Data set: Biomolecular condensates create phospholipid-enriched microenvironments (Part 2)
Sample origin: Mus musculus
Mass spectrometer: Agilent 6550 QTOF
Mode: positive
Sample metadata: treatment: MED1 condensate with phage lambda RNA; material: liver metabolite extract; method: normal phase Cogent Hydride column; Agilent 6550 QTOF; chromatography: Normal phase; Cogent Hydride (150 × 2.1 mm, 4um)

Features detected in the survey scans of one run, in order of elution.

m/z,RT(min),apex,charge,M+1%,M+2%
251.2,0.64,2.1e4,-,-,-
242.2,0.64,2.1e4,-,-,-
281.2,0.64,2.0e4,-,-,-
242.2,0.64,1.4e4,-,-,-
567.0,0.64,1.4e4,-,-,-
467.4,0.64,1.0e4,-,-,-
365.3,0.64,1.0e4,-,-,-
384.0,0.66,2.2e4,-,-,-
159.1,0.66,1.8e4,-,-,-
153.1,0.66,1.3e4,-,-,-
195.1,0.66,1.3e4,-,-,-
168.1,0.66,1.2e4,-,-,-
580.1,0.66,1.1e4,-,-,-
440.4,0.66,9.7e3,-,-,-
157.1,0.66,8.7e3,-,-,-
328.3,0.67,3.5e4,-,-,-
202.1,0.67,2.2e4,-,-,-
200.1,0.67,2.2e4,-,-,-
331.2,0.67,9.9e3,-,-,-
225.2,0.69,3.0e4,1,27,-
86.1,0.69,2.6e4,-,-,-
580.1,0.69,1.2e4,-,-,-
102.1,0.69,1.1e4,-,-,-
321.3,0.69,8.9e3,-,-,-
393.3,0.69,8.8e3,-,-,-
414.3,0.69,8.4e3,-,-,-
332.2,0.70,3.4e4,-,-,-
229.2,0.70,2.9e4,-,-,-
242.2,0.70,2.2e4,-,-,-
418.1,0.70,2.2e4,-,-,-
155.1,0.70,1.8e4,-,-,-
413.4,0.70,1.7e4,-,-,-
243.1,0.70,1.6e4,-,-,-
187.1,0.70,1.6e4,-,-,-
244.1,0.70,1.1e4,-,-,-
400.3,0.70,1.1e4,-,-,-
91.1,0.70,1.1e4,-,-,-
492.1,0.70,1.0e4,-,-,-
208.1,0.70,9.0e3,-,-,-
302.3,0.70,8.3e3,-,-,-
261.1,0.70,7.6e3,-,-,-
173.1,0.72,1.9e4,-,-,-
269.2,0.72,1.6e4,-,-,-
151.1,0.72,1.4e4,-,-,-
330.3,0.72,1.2e4,-,-,-
331.2,0.72,1.1e4,-,-,-
226.2,0.72,9.4e3,-,-,-
451.4,0.72,8.7e3,-,-,-
181.1,0.74,3.6e4,-,-,-
167.1,0.74,3.2e4,-,-,-
298.3,0.74,2.2e4,-,-,-
385.1,0.74,1.3e4,-,-,-
697.3,0.74,1.3e4,-,-,-
376.3,0.74,1.2e4,-,-,-
365.3,0.74,1.0e4,-,-,-
583.2,0.74,9.5e3,-,-,-
207.2,0.74,8.1e3,-,-,-
388.3,0.75,3.3e4,-,-,-
256.2,0.75,1.7e4,-,-,-
426.4,0.75,1.5e4,-,-,-
151.1,0.75,1.5e4,-,-,-
114.1,0.75,1.2e4,-,-,-
135.1,0.75,1.1e4,-,-,-
221.2,0.75,1.0e4,-,-,-
939.2,0.75,7.6e3,-,-,-
259.2,0.77,2.9e4,-,-,-
371.1,0.77,2.4e4,-,-,-
255.2,0.77,1.9e4,-,-,-
427.4,0.77,1.7e4,-,-,-
231.2,0.77,1.2e4,-,-,-
156.1,0.79,2.1e4,-,-,-
279.2,0.79,1.9e4,-,-,-
174.1,0.79,1.9e4,-,-,-
428.4,0.79,1.7e4,-,-,-
333.1,0.79,1.4e4,-,-,-
186.1,0.79,1.2e4,-,-,-
188.1,0.79,1.0e4,-,-,-
244.2,0.79,8.7e3,-,-,-
254.2,0.79,8.0e3,-,-,-
210.2,0.79,7.8e3,-,-,-
300.3,0.80,3.7e4,-,-,-
132.1,0.80,3.3e4,-,-,-
189.1,0.80,3.0e4,-,-,-
125.1,0.80,2.9e4,-,-,-
930.2,0.80,2.2e4,1,40,-
304.2,0.80,1.9e4,-,-,-
270.2,0.80,1.9e4,-,-,-
323.2,0.80,1.5e4,-,-,-
234.1,0.80,1.2e4,-,-,-
359.3,0.80,9.5e3,-,-,-
316.1,0.80,9.2e3,-,-,-
149.1,0.80,9.0e3,-,-,-
481.5,0.82,1.1e4,-,-,-
157.1,0.82,9.4e3,-,-,-
360.3,0.84,3.6e4,-,-,-
416.3,0.84,2.6e4,-,-,-
137.1,0.84,2.2e4,-,-,-
295.2,0.84,1.4e4,-,-,-
441.4,0.84,1.3e4,-,-,-
151.1,0.84,1.3e4,-,-,-
